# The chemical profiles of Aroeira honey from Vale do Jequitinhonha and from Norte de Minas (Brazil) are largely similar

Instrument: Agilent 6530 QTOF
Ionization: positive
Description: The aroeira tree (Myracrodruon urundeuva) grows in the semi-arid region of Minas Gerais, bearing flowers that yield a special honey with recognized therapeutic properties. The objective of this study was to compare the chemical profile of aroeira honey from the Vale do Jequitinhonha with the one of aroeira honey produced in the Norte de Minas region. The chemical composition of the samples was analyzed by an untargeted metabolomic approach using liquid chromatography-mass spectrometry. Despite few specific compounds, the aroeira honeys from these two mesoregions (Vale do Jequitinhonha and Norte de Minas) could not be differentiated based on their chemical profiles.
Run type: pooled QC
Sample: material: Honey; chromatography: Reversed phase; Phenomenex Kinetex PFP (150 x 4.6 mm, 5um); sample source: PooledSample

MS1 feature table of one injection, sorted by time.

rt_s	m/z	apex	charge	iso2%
144	263.071	4.0e3	-	-
144	102.056	3.9e3	-	-
144	220.082	3.2e3	-	-
144	229.030	2.7e3	-	-
144	198.970	2.5e3	-	-
144	201.045	2.5e3	-	-
144	458.185	2.3e3	-	-
144	405.051	2.0e3	-	-
144	152.024	1.9e3	-	-
144	147.076	1.9e3	-	-
144	449.002	1.9e3	-	-
144	316.103	1.8e3	-	-
144	140.986	1.7e3	-	-
144	112.039	1.7e3	-	-
144	114.998	1.5e3	-	-
144	396.187	1.5e3	-	-
144	432.165	1.4e3	-	-
144	426.161	1.4e3	-	-
144	428.214	1.3e3	-	-
144	114.092	1.2e3	-	-
144	131.018	1.0e3	-	-
145	260.111	4.8e3	-	-
145	547.146	4.6e3	-	-
145	290.124	4.2e3	-	-
145	251.095	3.1e3	-	-
145	172.061	2.7e3	-	-
145	268.103	2.6e3	-	-
145	305.074	2.5e3	-	-
145	433.020	2.5e3	-	-
145	397.074	2.3e3	-	-
145	126.055	2.0e3	-	-
145	349.072	1.8e3	-	-
145	140.024	1.8e3	-	-
145	567.105	1.7e3	-	-
145	202.071	1.7e3	-	-
145	118.051	1.3e3	-	-
145	258.098	1.2e3	-	-
145	387.041	1.0e3	-	-
145	451.113	4.6e3	2	-
145	321.050	4.5e3	-	-
145	295.114	4.3e3	-	-
145	187.079	4.1e3	-	-
145	739.156	3.3e3	-	-
145	261.029	3.1e3	-	-
145	361.079	2.6e3	-	-
145	264.077	2.6e3	-	-
145	245.053	2.3e3	-	-
145	435.638	2.1e3	2	-
145	516.164	1.9e3	-	-
145	773.109	1.8e3	-	-
145	272.117	1.5e3	-	-
145	399.047	1.1e3	-	-
145	784.724	1.1e3	-	-
146	695.207	3.8e3	-	-
146	776.233	3.4e3	2	-
146	857.262	2.2e3	-	-
146	430.156	1.0e3	-	-
146	270.063	3.1e3	-	-
146	101.008	2.0e3	-	-
146	167.023	1.6e3	-	-
146	137.018	1.3e3	-	-
147	192.047	3.1e3	-	-
147	201.049	2.7e3	-	-
147	173.029	1.6e3	-	-
147	282.075	3.9e3	-	-
147	312.130	3.1e3	-	-
147	294.119	2.8e3	-	-
147	487.171	2.3e3	-	-
147	155.025	2.3e3	-	-
147	545.137	1.5e3	-	-
147	973.328	1.1e3	-	-
148	129.053	3.0e3	-	-
148	102.092	2.3e3	-	-
148	152.987	2.2e3	-	-
148	112.076	1.2e3	-	-
148	382.138	1.2e3	-	-
148	364.080	4.2e3	-	-
148	311.075	3.9e3	-	-
148	130.086	2.6e3	-	-
148	425.112	2.0e3	-	-
148	344.087	2.0e3	-	-
148	111.008	1.5e3	-	-
148	148.057	1.4e3	-	-
148	432.171	1.1e3	-	-
148	920.287	1.1e3	-	-
149	205.054	4.4e3	-	-
149	515.145	3.8e3	2	-
149	605.176	3.8e3	2	-
149	137.023	3.7e3	-	-
149	489.100	3.6e3	-	-
149	274.107	3.6e3	-	-
149	256.082	3.0e3	-	-
149	101.024	2.8e3	-	-
149	182.997	2.7e3	-	-
149	649.219	2.5e3	-	-
149	559.099	2.1e3	-	-
149	434.622	1.8e3	-	-
149	280.052	1.8e3	-	-
149	175.040	1.7e3	-	-
149	630.226	1.7e3	-	-
149	677.197	1.7e3	-	-
149	238.073	1.6e3	-	-
149	103.040	1.5e3	-	-
149	379.032	1.5e3	-	-
149	442.108	1.5e3	-	-
149	686.704	1.3e3	-	-
149	767.732	1.2e3	-	-
149	197.080	1.2e3	-	-
149	261.096	1.2e3	-	-
149	198.098	1.2e3	-	-
149	973.315	1.1e3	-	-
149	596.672	1.0e3	-	-
149	137.060	4.6e3	-	-
149	155.029	4.1e3	-	-
149	263.062	3.6e3	-	-
149	180.087	3.5e3	-	-
149	256.084	3.2e3	-	-
149	361.084	2.8e3	-	-
149	208.065	2.6e3	-	-
149	146.024	2.6e3	-	-
149	183.063	2.3e3	-	-
149	307.012	2.2e3	-	-
149	131.050	1.9e3	-	-
149	167.032	1.9e3	-	-
149	173.044	1.8e3	-	-
149	125.061	1.7e3	-	-
149	105.070	1.7e3	-	-
149	113.071	1.6e3	-	-
149	345.103	1.6e3	-	-
149	356.156	1.3e3	-	-
149	151.076	1.3e3	-	-
149	179.034	1.2e3	-	-
149	492.140	1.2e3	-	-
149	190.106	1.2e3	-	-
149	103.055	1.2e3	-	-
149	685.195	1.1e3	-	-
149	260.085	1.1e3	-	-
149	463.071	1.0e3	-	-
150	119.049	4.7e3	-	-
150	125.023	4.7e3	-	-
150	282.119	4.3e3	-	-
150	161.062	4.1e3	-	-
150	901.283	3.2e3	1	-
150	121.065	3.1e3	-	-
150	179.070	2.8e3	-	-
150	613.194	2.7e3	-	-
150	243.087	2.7e3	-	-
150	370.586	2.5e3	-	-
150	351.108	2.3e3	-	-
150	333.092	2.1e3	-	-
150	217.052	2.0e3	-	-
150	565.178	1.9e3	-	-
150	213.080	1.9e3	-	-
150	811.272	1.6e3	-	-
150	330.090	1.4e3	-	-
150	455.118	1.3e3	-	-
150	126.029	1.3e3	-	-
150	245.114	1.3e3	-	-
150	631.218	1.1e3	-	-
150	775.251	1.1e3	-	-
150	159.076	1.1e3	-	-
150	243.019	1.1e3	-	-
150	364.597	1.1e3	-	-
150	403.124	4.6e3	-	-
150	153.055	4.2e3	-	-
150	757.240	4.0e3	1	-
150	559.166	3.8e3	1	-
150	541.154	3.7e3	1	-
150	195.066	3.6e3	-	-
150	729.246	3.5e3	1	-
150	369.120	3.1e3	1	-
150	291.039	2.9e3	-	-
150	405.139	2.7e3	-	-
150	113.024	2.7e3	-	-
150	141.055	2.6e3	-	-
150	703.206	1.8e3	-	-
150	167.071	1.6e3	-	-
150	226.078	1.6e3	-	-
150	194.052	1.4e3	-	-
150	197.046	1.3e3	-	-
150	891.298	1.1e3	-	-
151	144.066	4.7e3	-	-
151	121.029	3.8e3	-	-
151	179.072	2.4e3	-	-
151	133.065	2.3e3	-	-
151	1063.335	1.9e3	1	-
151	919.291	1.6e3	-	-
151	157.050	1.5e3	-	-
151	132.103	1.4e3	-	-
151	261.101	1.3e3	-	-
151	523.143	1.1e3	-	-
151	674.204	1.1e3	-	-
151	617.171	1.1e3	-	-
151	351.064	1.1e3	-	-
151	117.055	2.4e3	-	-
151	186.076	2.1e3	-	-
151	421.136	1.8e3	-	-
151	721.220	1.5e3	-	-
152	471.183	4.6e3	1	-
152	653.193	2.0e3	-	-
152	264.143	2.2e3	-	-
152	102.081	2.2e3	-	-
152	1319.414	1.9e3	1	-
152	138.058	1.6e3	-	-
152	100.076	1.5e3	-	-
152	797.232	1.5e3	-	-
152	453.167	1.1e3	-	-
153	666.246	4.0e3	1	-
153	296.133	2.4e3	-	-
153	158.117	2.1e3	-	-
153	444.169	1.6e3	-	-
153	1083.343	1.1e3	-	-
153	486.182	4.6e3	-	-
153	1157.360	3.5e3	1	-
153	143.034	1.7e3	-	-
153	338.155	1.5e3	-	-
153	230.104	1.3e3	-	-
153	828.295	1.1e3	-	-
154	1015.302	1.7e3	-	-
154	144.102	1.6e3	-	-
154	280.137	1.4e3	-	-
154	1334.912	1.2e3	-	-
154	304.102	1.2e3	-	-
154	1253.388	1.1e3	-	-
154	623.174	1.1e3	-	-
154	320.147	1.0e3	-	-
154	686.202	3.7e3	2	-
154	522.204	3.7e3	-	-
154	274.079	2.7e3	-	-
154	848.255	2.5e3	-	-
154	205.081	2.4e3	-	-
154	1091.333	1.6e3	2	-
154	301.140	1.6e3	-	-
154	930.300	1.5e3	1	-
154	234.136	1.4e3	-	-
154	839.254	1.3e3	-	-
154	920.782	1.1e3	-	-
154	1001.307	1.1e3	2	-
154	678.210	1.0e3	-	-
155	370.085	4.5e3	-	-
155	767.229	2.9e3	2	-
155	306.119	2.9e3	-	-
155	210.077	2.4e3	-	-
155	166.055	2.3e3	-	-
155	929.282	2.2e3	2	-
155	228.087	2.0e3	-	-
155	331.063	1.8e3	-	-
155	515.145	1.6e3	-	-
155	187.019	1.6e3	-	-
155	775.217	1.6e3	2	-
155	147.047	1.6e3	-	-
155	577.106	1.5e3	-	-
155	856.244	1.2e3	-	-
155	470.187	1.1e3	-	-
155	937.269	1.0e3	-	-
155	232.122	3.8e3	-	-
155	687.206	2.7e3	-	-
155	622.168	2.4e3	2	-
155	298.112	2.3e3	-	-
155	216.982	2.3e3	-	-
155	184.072	2.0e3	-	-
155	871.251	1.8e3	-	-
155	1010.308	1.7e3	2	-
155	694.190	1.7e3	-	-
155	687.720	1.5e3	-	-
155	331.058	1.5e3	-	-
155	867.242	1.4e3	-	-
155	1172.357	1.4e3	2	-
155	1262.390	1.3e3	2	-
155	1018.294	1.3e3	-	-
155	445.120	1.1e3	-	-
156	938.287	4.5e3	2	-
156	416.167	4.4e3	-	-
156	696.211	4.1e3	-	-
156	114.092	3.6e3	-	-
156	420.164	3.0e3	-	-
156	1019.315	2.8e3	2	-
156	1100.340	2.3e3	2	-
156	280.101	2.0e3	-	-
156	1027.300	1.8e3	2	-
156	1108.326	1.7e3	2	-
156	848.757	1.7e3	2	-
156	1352.423	1.3e3	-	-
156	156.075	1.2e3	-	-
156	124.999	1.2e3	-	-
156	321.049	1.1e3	-	-
156	356.147	2.3e3	-	-
156	866.252	2.1e3	-	-
156	1271.396	1.9e3	-	-
156	1181.364	1.6e3	2	-
157	946.274	2.2e3	2	-
157	778.235	2.1e3	-	-
157	1198.860	1.6e3	-	-
157	1271.897	1.4e3	1	-
157	1337.422	1.2e3	-	-
157	1013.319	4.7e3	1	-
157	1288.893	3.1e3	1	-
157	708.223	2.3e3	-	-
157	1175.372	2.0e3	1	-
157	1191.369	1.8e3	-	-
158	602.229	2.3e3	-	-
158	184.070	2.2e3	-	-
158	706.187	1.2e3	-	-
158	1280.401	4.6e3	2	-
158	285.055	2.0e3	-	-
158	786.219	1.9e3	-	-
158	1272.408	1.7e3	2	-
158	1355.434	1.1e3	-	-
159	1288.390	3.0e3	1	37
159	692.200	1.7e3	-	-
159	1035.304	1.4e3	2	-
159	270.100	1.3e3	-	-
159	729.158	1.3e3	-	-
159	1532.488	1.1e3	-	-
159	1039.304	1.0e3	-	-
159	644.237	4.4e3	1	-
159	110.071	4.0e3	-	-
159	1117.331	3.9e3	2	-
159	482.186	3.4e3	-	-
159	783.726	1.1e3	-	-
160	1361.429	2.2e3	2	-
160	511.128	2.1e3	-	-
160	1101.856	1.6e3	2	-
160	172.096	1.6e3	-	-
160	1198.361	1.4e3	1	-
160	124.995	1.2e3	-	-
160	1442.954	1.1e3	-	-
160	182.081	1.1e3	-	-
160	516.162	4.6e3	2	-
160	248.113	4.2e3	-	-
160	1190.370	3.4e3	2	-
160	687.214	3.2e3	-	-
160	508.164	2.6e3	-	-
160	1063.264	2.5e3	1	-
160	124.076	2.1e3	-	-
160	849.772	2.0e3	-	-
160	358.148	1.4e3	-	-
160	266.121	1.4e3	-	-
160	549.146	1.2e3	-	-
160	423.085	1.1e3	-	-
160	336.164	1.0e3	-	-
161	705.186	4.3e3	-	-
161	288.110	3.4e3	-	-
161	613.164	3.1e3	2	-
161	286.093	3.0e3	-	-
161	204.087	3.0e3	-	-
161	106.066	2.9e3	-	-
161	439.055	2.5e3	-	-
161	188.092	2.5e3	-	-
161	218.101	2.4e3	-	-
161	198.970	2.3e3	-	-
161	939.290	2.0e3	-	-
161	513.121	1.8e3	-	-
161	428.120	1.7e3	-	-
161	549.091	1.6e3	-	-
161	308.138	1.6e3	-	-
161	113.023	1.3e3	-	-
161	304.103	1.3e3	-	-
161	390.137	1.3e3	-	-
161	1083.269	1.2e3	-	-
161	696.714	1.1e3	-	-
161	1191.875	1.0e3	-	-
161	396.186	3.8e3	-	-
161	292.138	3.5e3	-	-
161	416.167	3.4e3	-	-
161	111.055	3.3e3	-	-
161	394.171	2.5e3	-	-
161	114.055	2.4e3	-	-
161	282.107	2.1e3	-	-
161	142.086	2.1e3	-	-
161	704.196	2.1e3	-	-
161	382.135	2.0e3	-	-
161	287.123	2.0e3	-	-
161	517.162	2.0e3	-	-
161	316.114	1.9e3	-	-
161	306.118	1.7e3	-	-
161	525.657	1.7e3	-	-
161	180.086	1.7e3	-	-
161	246.133	1.6e3	-	-
161	322.118	1.6e3	-	-
161	351.122	1.5e3	-	-
161	187.070	1.5e3	-	-
161	112.992	1.5e3	-	-
161	275.996	1.4e3	-	-
161	298.112	1.4e3	-	-
161	149.057	1.3e3	-	-
161	469.065	1.2e3	-	-
161	124.038	1.1e3	-	-
162	264.077	4.1e3	-	-
162	264.144	2.9e3	-	-
162	379.175	2.6e3	-	-
162	306.154	2.6e3	-	-
162	143.082	2.4e3	-	-
162	434.120	2.4e3	-	-
162	721.150	2.0e3	-	-
162	540.228	1.7e3	-	-
162	318.153	1.6e3	-	-
162	901.213	1.5e3	-	-
162	200.127	1.5e3	-	-
162	407.104	1.3e3	-	-
